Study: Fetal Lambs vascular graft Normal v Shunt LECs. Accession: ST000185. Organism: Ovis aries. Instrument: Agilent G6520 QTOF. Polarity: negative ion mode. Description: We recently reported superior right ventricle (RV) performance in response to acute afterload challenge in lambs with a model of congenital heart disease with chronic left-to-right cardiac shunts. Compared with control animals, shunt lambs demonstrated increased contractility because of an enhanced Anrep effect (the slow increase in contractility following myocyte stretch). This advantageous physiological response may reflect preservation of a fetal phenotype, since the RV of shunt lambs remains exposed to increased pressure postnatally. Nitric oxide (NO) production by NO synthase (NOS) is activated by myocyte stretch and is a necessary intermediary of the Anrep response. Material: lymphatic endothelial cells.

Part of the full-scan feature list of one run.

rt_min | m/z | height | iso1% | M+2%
29.57 | 323.008 | 8.2e2 | - | -
29.58 | 414.851 | 1.1e3 | - | -
29.58 | 156.950 | 9.3e2 | - | -
29.60 | 397.864 | 1.2e3 | - | -
29.60 | 171.102 | 1.1e3 | - | -
29.62 | 173.958 | 1.2e3 | - | -
29.62 | 339.200 | 1.2e3 | - | -
29.62 | 267.147 | 8.5e2 | - | -
29.62 | 473.848 | 8.3e2 | - | -
29.62 | 354.851 | 8.2e2 | - | -
29.63 | 252.902 | 1.1e3 | - | -
29.63 | 234.924 | 9.4e2 | - | -
29.63 | 210.929 | 8.7e2 | - | -
29.63 | 867.005 | 8.1e2 | - | -
29.65 | 305.216 | 1.6e3 | - | -
29.65 | 436.865 | 1.4e3 | - | -
29.65 | 170.832 | 1.2e3 | - | -
29.65 | 807.992 | 1.1e3 | - | -
29.65 | 445.203 | 1.0e3 | - | -
29.65 | 222.026 | 8.8e2 | - | -
29.65 | 182.963 | 8.5e2 | - | -
29.67 | 192.883 | 1.5e3 | - | -
29.67 | 456.830 | 1.3e3 | - | -
29.67 | 218.922 | 1.1e3 | - | -
29.67 | 434.891 | 8.3e2 | - | -
29.67 | 365.016 | 8.3e2 | - | -
29.68 | 342.963 | 1.1e3 | - | -
29.68 | 424.836 | 8.4e2 | - | -
29.68 | 370.872 | 7.9e2 | - | -
29.70 | 410.859 | 1.5e3 | - | -
29.70 | 475.843 | 1.3e3 | - | -
29.70 | 456.837 | 1.1e3 | - | -
29.70 | 186.970 | 1.1e3 | - | -
29.70 | 249.151 | 8.5e2 | - | -
29.72 | 266.151 | 1.6e3 | - | -
29.72 | 297.244 | 8.2e2 | - | -
29.72 | 434.876 | 8.2e2 | - | -
29.73 | 165.004 | 9.8e2 | - | -
29.73 | 370.876 | 9.3e2 | - | -
29.73 | 517.086 | 8.5e2 | - | -
29.73 | 250.142 | 8.2e2 | - | -
29.73 | 460.908 | 8.1e2 | - | -
29.75 | 196.879 | 1.2e3 | - | -
29.75 | 470.885 | 8.7e2 | - | -
29.75 | 855.979 | 8.6e2 | - | -
29.75 | 406.868 | 8.3e2 | - | -
29.77 | 173.960 | 1.3e3 | - | -
29.78 | 233.924 | 8.6e2 | - | -
29.80 | 241.215 | 1.2e3 | - | -
29.80 | 330.982 | 9.7e2 | - | -
29.80 | 174.957 | 9.6e2 | - | -
29.82 | 295.228 | 9.3e2 | - | -
29.82 | 220.923 | 9.1e2 | - | -
29.82 | 468.888 | 8.2e2 | - | -
29.83 | 276.946 | 1.6e3 | - | -
29.83 | 247.056 | 1.1e3 | - | -
29.83 | 241.219 | 1.0e3 | - | -
29.83 | 336.965 | 8.9e2 | - | -
29.83 | 1008.022 | 8.9e2 | - | -
29.83 | 460.899 | 8.3e2 | - | -
29.85 | 456.830 | 1.1e3 | - | -
29.85 | 156.947 | 9.1e2 | - | -
29.85 | 398.856 | 9.1e2 | - | -
29.85 | 486.940 | 8.6e2 | - | -
29.87 | 293.179 | 1.4e3 | - | -
29.87 | 173.957 | 1.1e3 | - | -
29.87 | 177.043 | 1.0e3 | - | -
29.87 | 267.147 | 9.1e2 | - | -
29.88 | 412.842 | 1.5e3 | - | -
29.88 | 807.982 | 1.0e3 | - | -
29.88 | 323.011 | 8.6e2 | - | -
29.88 | 181.004 | 8.3e2 | - | -
29.90 | 278.944 | 1.4e3 | - | -
29.92 | 136.872 | 8.9e2 | - | -
29.93 | 174.953 | 1.0e3 | - | -
29.93 | 440.852 | 8.9e2 | - | -
29.97 | 249.974 | 9.7e2 | - | -
29.97 | 380.977 | 8.1e2 | - | -
29.97 | 434.874 | 8.1e2 | - | -
29.98 | 252.903 | 1.2e3 | - | -
29.98 | 342.963 | 1.1e3 | - | -
29.98 | 285.097 | 9.7e2 | - | -
30.00 | 208.070 | 1.2e3 | - | -
30.02 | 196.979 | 8.4e2 | - | -
30.02 | 210.930 | 8.3e2 | - | -
30.03 | 304.987 | 1.5e3 | - | -
30.03 | 440.859 | 9.4e2 | - | -
30.05 | 218.925 | 1.2e3 | - | -
30.05 | 397.861 | 1.1e3 | - | -
30.05 | 380.969 | 1.0e3 | - | -
30.05 | 414.842 | 9.5e2 | - | -
30.05 | 161.003 | 8.9e2 | - | -
30.05 | 222.024 | 8.9e2 | - | -
30.05 | 363.004 | 8.5e2 | - | -
30.05 | 181.000 | 8.2e2 | - | -
30.05 | 404.985 | 8.1e2 | - | -
30.07 | 436.861 | 1.5e3 | - | -
30.07 | 439.114 | 1.4e3 | - | -
30.07 | 305.215 | 1.2e3 | - | -
30.07 | 408.866 | 1.2e3 | - | -
30.08 | 984.996 | 1.2e3 | - | -
30.08 | 336.963 | 1.0e3 | - | -
30.08 | 241.214 | 1.0e3 | - | -
30.08 | 396.217 | 9.0e2 | - | -
30.08 | 182.966 | 8.7e2 | - | -
30.12 | 297.151 | 1.2e3 | - | -
30.12 | 476.839 | 9.6e2 | - | -
30.12 | 330.977 | 8.1e2 | - | -
30.13 | 293.183 | 1.4e3 | - | -
30.13 | 177.040 | 1.2e3 | - | -
30.13 | 220.923 | 9.1e2 | - | -
30.13 | 196.886 | 8.6e2 | - | -
30.13 | 395.869 | 8.1e2 | - | -
30.15 | 280.977 | 1.1e3 | - | -
30.15 | 310.903 | 1.0e3 | - | -
30.15 | 1161.970 | 9.0e2 | - | -
30.15 | 443.253 | 8.2e2 | - | -
30.15 | 301.214 | 8.1e2 | - | -
30.15 | 416.807 | 7.9e2 | - | -
30.17 | 258.921 | 1.6e3 | - | -
30.17 | 468.891 | 9.4e2 | - | -
30.17 | 186.969 | 8.8e2 | - | -
30.17 | 395.865 | 8.3e2 | - | -
30.18 | 305.219 | 1.2e3 | - | -
30.18 | 252.901 | 1.1e3 | - | -
30.22 | 286.912 | 1.3e3 | - | -
30.22 | 339.198 | 1.1e3 | - | -
30.22 | 432.897 | 8.7e2 | - | -
30.23 | 280.235 | 1.3e3 | - | -
30.23 | 196.880 | 1.3e3 | - | -
30.23 | 136.870 | 8.7e2 | - | -
30.23 | 330.983 | 8.5e2 | - | -
30.25 | 135.970 | 1.1e3 | - | -
30.27 | 486.938 | 8.0e2 | - | -
30.28 | 291.199 | 1.6e3 | - | -
30.28 | 414.842 | 1.2e3 | - | -
30.28 | 544.963 | 8.4e2 | - | -
30.30 | 305.214 | 1.3e3 | - | -
30.30 | 276.945 | 1.3e3 | - | -
30.30 | 484.942 | 1.0e3 | - | -
30.32 | 408.865 | 1.2e3 | - | -
30.33 | 440.847 | 8.9e2 | - | -
30.33 | 456.835 | 8.8e2 | - | -
30.33 | 249.153 | 8.3e2 | - | -
30.35 | 243.968 | 1.5e3 | - | -
30.35 | 256.898 | 1.2e3 | - | -
30.35 | 233.923 | 8.4e2 | - | -
30.35 | 310.899 | 8.4e2 | - | -
30.35 | 498.878 | 8.3e2 | - | -
30.37 | 285.099 | 1.1e3 | - | -
30.37 | 494.944 | 8.5e2 | - | -
30.38 | 194.933 | 1.4e3 | - | -
30.38 | 272.883 | 8.4e2 | - | -
30.40 | 168.836 | 8.2e2 | - | -
30.42 | 352.853 | 1.2e3 | - | -
30.42 | 276.949 | 1.1e3 | - | -
30.42 | 882.997 | 1.1e3 | - | -
30.42 | 161.001 | 1.0e3 | - | -
30.43 | 235.183 | 1.1e3 | - | -
30.43 | 223.023 | 1.1e3 | - | -
30.43 | 241.218 | 1.0e3 | - | -
30.43 | 173.960 | 9.2e2 | - | -
30.47 | 276.946 | 1.5e3 | - | -
30.47 | 969.001 | 1.2e3 | - | -
30.47 | 181.005 | 1.0e3 | - | -
30.47 | 475.845 | 1.0e3 | - | -
30.47 | 249.975 | 8.4e2 | - | -
30.48 | 218.924 | 1.1e3 | - | -
30.48 | 406.863 | 1.1e3 | - | -
30.48 | 470.889 | 8.4e2 | - | -
30.50 | 1040.038 | 1.4e3 | - | -
30.52 | 252.901 | 1.3e3 | - | -
30.52 | 436.858 | 1.3e3 | - | -
30.53 | 193.033 | 1.6e3 | - | -
30.53 | 235.179 | 1.5e3 | - | -
30.53 | 1008.029 | 1.0e3 | - | -
30.53 | 402.970 | 8.0e2 | - | -
30.53 | 432.902 | 8.0e2 | - | -
30.55 | 280.984 | 8.9e2 | - | -
30.55 | 161.004 | 8.1e2 | - | -
30.55 | 416.813 | 8.0e2 | - | -
30.57 | 222.027 | 1.1e3 | - | -
30.57 | 174.956 | 1.0e3 | - | -
30.58 | 192.882 | 1.5e3 | - | -
30.58 | 278.945 | 1.4e3 | - | -
30.58 | 424.835 | 1.0e3 | - | -
30.58 | 422.845 | 8.4e2 | - | -
30.60 | 436.864 | 1.2e3 | - | -
30.60 | 984.998 | 1.1e3 | - | -
30.60 | 280.237 | 1.1e3 | - | -
30.60 | 241.220 | 1.0e3 | - | -
30.60 | 310.903 | 8.8e2 | - | -
30.60 | 1016.978 | 8.7e2 | 57 | -
30.60 | 486.940 | 8.1e2 | - | -
30.62 | 305.215 | 1.5e3 | - | -
30.62 | 440.856 | 1.0e3 | - | -
30.62 | 339.203 | 9.9e2 | - | -
30.62 | 247.054 | 9.4e2 | - | -
30.62 | 222.031 | 8.6e2 | - | -
30.62 | 182.962 | 8.3e2 | - | -
